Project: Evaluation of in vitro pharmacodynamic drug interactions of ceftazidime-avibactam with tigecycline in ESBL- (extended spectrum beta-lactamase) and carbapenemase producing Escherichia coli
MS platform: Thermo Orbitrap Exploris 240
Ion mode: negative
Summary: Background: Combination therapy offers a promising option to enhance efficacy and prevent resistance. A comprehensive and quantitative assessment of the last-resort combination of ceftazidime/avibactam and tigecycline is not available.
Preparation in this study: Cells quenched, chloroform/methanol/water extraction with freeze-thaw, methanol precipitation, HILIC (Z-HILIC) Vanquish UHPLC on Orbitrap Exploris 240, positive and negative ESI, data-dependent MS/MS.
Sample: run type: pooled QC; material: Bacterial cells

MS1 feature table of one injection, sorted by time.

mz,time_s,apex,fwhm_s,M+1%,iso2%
275.8723,762,2.2e5,12,21,-
685.0062,762,1.6e5,6,16,-
184.9859,762,1.6e5,19,-,-
545.9811,762,1.4e5,7,14,-
463.9784,762,9.6e4,7,-,-
192.0233,762,8.9e4,17,-,-
62.7838,762,8.0e5,4,-,-
587.0297,762,4.2e5,5,15,5
603.0038,762,1.5e5,5,24,-
265.1481,763,9.4e4,16,-,-
87.0088,763,8.3e4,81,-,-
643.0252,763,8.2e4,4,-,-
155.0019,764,6.4e5,10,-,-
191.0200,764,1.3e6,14,-,-
133.0144,764,5.9e5,6,-,-
133.9919,764,1.4e5,32,-,-
196.9047,764,8.9e4,14,-,-
358.9482,764,8.6e4,4,-,-
618.0854,765,5.3e5,5,18,5
259.0226,765,2.0e5,6,-,-
217.0831,765,1.5e5,5,-,-
200.9865,765,8.6e4,7,-,-
136.8921,765,3.2e5,4,-,-
168.9814,765,1.8e5,7,-,-
421.9705,765,1.3e5,3,-,-
154.9658,765,1.1e5,18,-,-
196.9101,765,9.2e4,14,-,-
116.9287,766,5.9e5,18,-,-
420.0222,766,2.0e5,6,15,-
205.0355,766,1.6e5,17,-,-
147.0301,767,8.9e5,11,-,-
133.0144,767,7.1e5,5,-,-
233.0781,767,5.5e5,9,9,-
404.0481,767,8.2e4,4,-,-
78.9591,768,2.7e5,6,-,-
106.0412,768,2.0e5,3,-,-
134.8948,768,8.7e5,8,-,-
83.0252,769,4.1e5,4,-,-
124.0197,769,1.7e5,14,-,-
246.0276,770,2.3e5,13,-,-
269.0129,770,2.2e5,15,-,-
246.0338,770,9.7e4,12,-,-
366.9902,771,1.1e5,14,-,-
345.0082,771,8.8e4,9,-,-
261.0382,772,1.4e6,6,7,2
219.0624,772,2.5e5,5,9,-
248.0303,772,8.0e4,13,-,-
83.0252,772,4.4e5,7,-,-
284.9868,772,8.2e4,18,-,-
678.0951,775,5.3e5,6,22,7
78.9591,775,1.6e5,7,-,-
349.5356,775,1.1e5,6,26,-
61.0182,775,1.9e6,4,-,-
338.5446,775,1.9e6,6,23,-
122.9800,775,1.3e5,21,-,-
259.0226,776,1.9e5,7,-,-
61.0182,777,1.9e6,3,-,-
71.0139,777,5.1e5,6,-,-
133.0144,777,4.5e5,16,-,-
119.0171,778,2.9e5,174,-,-
115.0038,779,1.6e6,6,4,1
83.0252,779,4.5e5,7,-,-
106.0412,779,2.1e5,3,-,-
96.9697,780,9.0e5,14,-,-
289.0332,780,3.1e5,6,8,-
61.0182,782,1.8e6,2,-,-
146.9662,782,3.3e5,4,-,-
138.9709,782,8.1e4,31,-,-
235.9538,784,2.3e5,39,-,-
374.0634,784,1.7e5,6,26,-
85.0296,784,1.4e5,9,-,-
61.0182,785,1.9e6,7,-,-
362.0514,785,9.6e5,7,10,-
173.0094,785,9.2e5,6,6,2
129.0195,785,4.5e5,5,6,-
189.0520,785,3.5e5,5,6,-
639.1091,786,1.3e6,5,25,6
601.1624,786,1.3e5,5,24,-
83.0252,787,4.4e5,5,-,-
106.0412,787,1.9e5,4,-,-
203.0676,787,8.4e4,5,-,-
155.0020,789,6.7e5,17,-,-
116.9287,789,5.4e5,9,-,-
179.0384,789,1.8e5,74,-,-
242.1513,789,1.3e5,9,14,-
146.9661,789,4.1e5,9,-,-
61.0181,791,1.8e6,4,-,-
83.0252,791,4.0e5,3,-,-
61.0182,792,1.9e6,2,-,-
106.0412,792,2.1e5,5,-,-
83.0252,793,4.7e5,5,-,-
61.0182,793,1.8e6,2,-,-
402.9956,793,9.4e5,7,10,3
424.9776,793,1.1e5,6,9,-
61.0182,795,1.9e6,2,-,-
286.9122,795,1.7e5,29,-,-
423.0306,795,1.3e5,19,14,-
232.9249,795,1.2e5,30,-,-
116.9287,796,5.4e5,9,-,-
313.9312,796,2.3e5,37,-,-
